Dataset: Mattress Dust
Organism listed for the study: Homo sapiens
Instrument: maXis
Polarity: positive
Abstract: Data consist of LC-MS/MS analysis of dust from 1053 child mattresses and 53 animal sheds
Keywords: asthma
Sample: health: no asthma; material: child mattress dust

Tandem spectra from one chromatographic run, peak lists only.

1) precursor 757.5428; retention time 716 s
184.0748,2|227.1998,6|228.2050,3|757.5430,100

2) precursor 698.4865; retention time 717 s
173.1530,11|698.4846,100

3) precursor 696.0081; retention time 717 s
173.1535,100

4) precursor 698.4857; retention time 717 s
173.1552,5|698.4857,100

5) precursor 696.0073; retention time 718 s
115.1125,34|117.0950,41|173.1541,100|185.1359,34|214.1574,37|231.1920,44|371.2408,31

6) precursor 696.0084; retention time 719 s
115.1122,35|117.0902,25|159.1401,15|173.1530,100|175.1322,18|185.1348,30|214.1568,28|231.1959,27
233.1750,18|255.1600,17|289.2404,21|311.2195,19|369.2595,17|371.2422,28|387.2721,13|429.2835,15
487.3182,14|503.3512,15

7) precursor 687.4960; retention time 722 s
115.1116,26|117.0910,26|173.1539,100|174.1578,16|175.1326,13|185.1351,11|231.1973,15|311.2184,8
369.2626,11|371.2413,24|387.2693,14|429.2784,15|446.3164,8|485.3365,7|487.3275,7|543.3890,7
619.4345,8|685.5273,10

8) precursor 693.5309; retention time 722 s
115.1116,35|117.0931,15|159.1399,8|173.1544,100|174.1573,15|175.1343,15|185.1347,18|214.1557,16
231.1959,28|233.1769,11|289.2373,8|311.2201,10|369.2599,15|371.2387,16|429.2797,19|445.3162,8
487.3282,9|601.4296,7

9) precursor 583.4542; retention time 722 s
581.4525,2|583.4552,100

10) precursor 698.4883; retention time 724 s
115.1126,1|117.0906,1|173.1535,3|185.1339,1|231.1953,1|371.2399,1|429.2805,1|698.4877,100

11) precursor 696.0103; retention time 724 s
115.1124,32|117.0919,21|173.1544,100|174.1585,15|175.1326,8|185.1354,28|214.1569,17|231.1982,35
243.1767,7|289.2379,7|369.2630,11|371.2388,18|429.2828,18|445.3150,8|485.3394,7|487.3247,13
543.3849,8|601.4277,10

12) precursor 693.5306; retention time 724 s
115.1120,29|117.0909,21|173.1546,100|174.1581,12|175.1343,10|185.1344,24|214.1565,12|231.1948,30
233.1750,10|289.2386,10|311.2190,13|369.2614,9|371.2415,11|387.2662,7|427.3055,7|429.2835,13
487.3270,11|543.3887,7

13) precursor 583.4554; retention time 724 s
327.2292,6|583.4556,100

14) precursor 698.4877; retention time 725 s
115.1106,1|117.0913,1|173.1542,3|185.1350,1|214.1556,1|231.1957,1|311.2159,1|371.2397,1
698.4866,100

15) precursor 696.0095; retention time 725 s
115.1125,30|117.0922,22|173.1547,100|174.1577,15|175.1337,10|185.1342,27|214.1551,16|231.1970,31
233.1749,10|243.1778,10|289.2391,10|371.2407,14|387.2701,10|427.3069,12|429.2841,18|430.2864,9
445.3159,8|487.3240,9

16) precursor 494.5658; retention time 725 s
250.2526,4|494.5652,100

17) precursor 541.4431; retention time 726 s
539.4277,100|541.4410,50

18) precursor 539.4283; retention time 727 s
538.5930,3|539.4272,100

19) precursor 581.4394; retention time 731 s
280.2619,8|308.2952,4|327.2318,6|581.4398,100

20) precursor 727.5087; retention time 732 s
173.1537,9|727.5087,100

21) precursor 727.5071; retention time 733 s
117.0919,3|173.1526,5|214.1557,5|231.1952,3|727.5067,100

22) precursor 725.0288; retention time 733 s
115.1117,23|117.0908,33|173.1531,100|174.1559,33|175.1354,26|214.1539,31|369.2617,26

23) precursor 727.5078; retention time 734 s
115.1122,2|116.1161,1|117.0931,1|173.1546,5|174.1588,1|185.1338,1|231.1980,1|289.2318,1
311.2076,1|371.2355,2|427.3025,1|429.2841,1|445.3130,1|487.3270,1|543.3868,1|727.5082,100

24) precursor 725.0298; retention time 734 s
115.1122,25|117.0914,23|173.1539,100|174.1568,15|175.1335,11|185.1368,27|214.1572,29|231.1944,37
233.1784,18|313.1980,10|369.2595,16|371.2420,15|387.2719,11|427.3040,11|429.2803,11|505.3375,11
619.4404,11|679.4539,13

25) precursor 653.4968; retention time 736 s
443.3360,37|444.3391,10|485.3460,100|486.3479,32|487.3459,7|567.4192,5|651.5081,13|653.5043,19

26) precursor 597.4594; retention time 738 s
285.1833,36|343.2288,40|481.3649,100|523.3797,60

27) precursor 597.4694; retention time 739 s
343.2285,3|481.3643,4|597.4697,100

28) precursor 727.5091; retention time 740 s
115.1132,1|173.1542,3|174.1587,1|185.1369,1|214.1546,1|429.2861,1|727.5088,100

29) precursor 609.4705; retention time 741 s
213.0731,5|241.1052,6|283.2648,16|311.2941,6|399.3074,42|400.3120,18|441.3180,100|442.3221,32
591.4605,7|607.4859,15

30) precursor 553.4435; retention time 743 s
142.9380,28|550.6322,3|553.4438,100

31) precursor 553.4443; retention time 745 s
142.9392,17|144.9379,2|550.6289,4|551.6299,2|553.4443,100

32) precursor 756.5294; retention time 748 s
173.1549,11|185.1349,7|756.5273,100

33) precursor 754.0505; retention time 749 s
115.1129,29|173.1542,100|175.1326,25|185.1348,30|231.1971,35|429.2843,26

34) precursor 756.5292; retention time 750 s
115.1127,4|173.1538,10|185.1352,3|214.1575,3|231.1958,5|371.2508,3|427.3050,3|756.5284,100

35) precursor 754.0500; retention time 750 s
115.1138,50|173.1540,100|185.1357,24|214.1549,36|231.1945,40|233.1759,21|429.2763,20

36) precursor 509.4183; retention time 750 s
142.9384,23|509.4175,100

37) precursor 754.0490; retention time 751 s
115.1115,61|117.0907,22|173.1550,100|174.1580,18|175.1324,16|185.1326,25|214.1540,24|231.1962,66
232.1976,12|233.1736,12|289.2431,14|311.2159,12|347.2773,12|369.2556,27|371.2395,20|387.2725,12
427.3063,15|429.2816,13

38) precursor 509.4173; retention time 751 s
142.9395,17|509.4161,100

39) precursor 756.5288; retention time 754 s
115.1122,2|117.0909,1|173.1538,7|174.1583,1|185.1360,1|214.1555,1|231.1964,2|233.1771,1
243.1762,1|289.2373,1|311.2196,1|369.2645,1|371.2392,1|372.2407,1|429.2829,2|445.3190,1
487.3286,1|756.5276,100

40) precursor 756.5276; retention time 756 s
115.1107,2|117.0928,1|173.1540,5|185.1349,1|214.1560,1|231.1949,1|289.2380,1|311.2187,1
371.2409,1|429.2795,1|487.3227,1|756.5275,100

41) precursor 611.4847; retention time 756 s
229.2029,2|283.2649,4|611.4841,100

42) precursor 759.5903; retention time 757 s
756.5261,88|757.0289,100|757.5297,55|758.0299,23|759.5904,4

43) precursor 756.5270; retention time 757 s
115.1123,2|117.0925,1|173.1537,6|174.1577,1|185.1336,2|214.1568,2|231.1956,2|243.1749,1
289.2332,1|311.2206,1|371.2373,1|387.2673,1|429.2814,1|445.3120,1|543.3820,1|601.4206,1
737.5062,1|756.5262,100

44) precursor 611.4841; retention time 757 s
283.2651,5|609.5088,2|611.4841,100

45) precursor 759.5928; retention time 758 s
756.5267,77|757.0278,100|757.1358,1|757.5294,49|758.0282,21|759.5988,3

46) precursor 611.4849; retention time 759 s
255.2337,5|283.2652,6|609.4941,6|611.4857,100

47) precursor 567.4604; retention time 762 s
567.4603,100

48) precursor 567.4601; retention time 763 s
567.4608,100

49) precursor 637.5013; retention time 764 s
283.2626,6|309.2842,5|635.5224,12|637.5041,100

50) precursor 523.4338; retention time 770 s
250.2541,8|521.5835,3|523.4333,100

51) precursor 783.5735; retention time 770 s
115.1128,47|117.0917,34|173.1543,100|185.1342,37|214.1531,49

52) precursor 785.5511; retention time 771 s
115.1127,3|173.1552,8|174.1566,1|185.1382,1|214.1564,3|231.1959,2|255.1593,1|289.2385,1
371.2451,1|429.2802,1|487.3261,1|783.5904,1|785.5527,100

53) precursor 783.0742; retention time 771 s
115.1133,33|117.0921,34|173.1548,100|174.1576,21|175.1343,13|185.1347,34|214.1576,16|231.1970,26
243.1759,29|272.1968,13|289.2415,24|371.2450,13|429.2869,17|430.2950,8|487.3343,9|543.3882,11

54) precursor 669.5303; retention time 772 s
667.5363,5|669.5285,100

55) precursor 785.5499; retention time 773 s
115.1115,2|117.0902,1|173.1554,6|174.1599,1|185.1348,3|214.1571,3|231.1970,1|233.1783,1
243.1754,1|272.2002,1|289.2381,1|313.1987,1|369.2660,2|427.2986,1|429.2816,1|487.3262,1
601.4282,1|785.5497,100

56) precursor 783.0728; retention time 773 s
115.1116,36|117.0929,10|173.1543,100|174.1591,12|175.1329,7|185.1348,26|214.1567,32|231.1968,27
233.1737,20|243.1759,14|255.1584,12|272.1970,10|311.2213,11|369.2635,9|371.2417,10|429.2815,13
485.3376,9|601.4283,8

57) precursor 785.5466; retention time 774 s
115.1120,2|117.0897,1|173.1539,6|174.1564,1|185.1361,1|214.1550,2|231.1935,2|232.1988,1
243.1764,1|289.2352,1|369.2594,1|371.2417,1|387.2721,1|429.2840,1|485.3436,1|543.3888,1
659.4539,1|785.5479,100

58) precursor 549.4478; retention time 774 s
549.4473,100

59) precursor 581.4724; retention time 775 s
581.4721,100|581.9158,7

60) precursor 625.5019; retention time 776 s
625.5023,100

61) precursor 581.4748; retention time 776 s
581.4746,100

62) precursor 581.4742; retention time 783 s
581.4006,3|581.4747,100

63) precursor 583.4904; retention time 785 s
581.4735,13|583.4904,100

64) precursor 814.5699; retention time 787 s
115.1124,8|173.1545,12|185.1369,6|214.1574,7|231.1973,4|387.2693,4|814.5703,100

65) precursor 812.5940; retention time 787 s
115.1110,60|157.1270,33|173.1553,100|174.1587,64|185.1384,41|214.1611,59|233.1749,30|243.1802,34
289.2397,32

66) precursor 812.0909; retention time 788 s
115.1112,30|117.0911,26|173.1539,100|174.1557,23|185.1357,32|214.1562,42|231.1969,33|272.2042,20

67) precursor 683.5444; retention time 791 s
683.5446,100

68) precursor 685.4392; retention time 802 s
685.4372,100|685.5604,11

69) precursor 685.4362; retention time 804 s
685.4366,100|685.5582,4

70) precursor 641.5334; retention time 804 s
639.5161,4|641.5345,100

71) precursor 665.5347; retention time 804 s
311.2965,3|383.1423,4|439.2030,7|440.2075,3|495.2646,15|496.2708,4|551.3335,14|552.3317,3
607.3912,4|608.3983,3|663.5115,2|665.5344,100

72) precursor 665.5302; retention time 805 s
495.2596,8|496.2757,4|551.3261,3|663.4510,3|663.5131,5|665.5311,100

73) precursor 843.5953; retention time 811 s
115.1124,5|173.1528,10|185.1370,5|231.1981,6|843.5946,100

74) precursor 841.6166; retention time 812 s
115.1128,34|173.1555,100|185.1358,37|272.2070,30
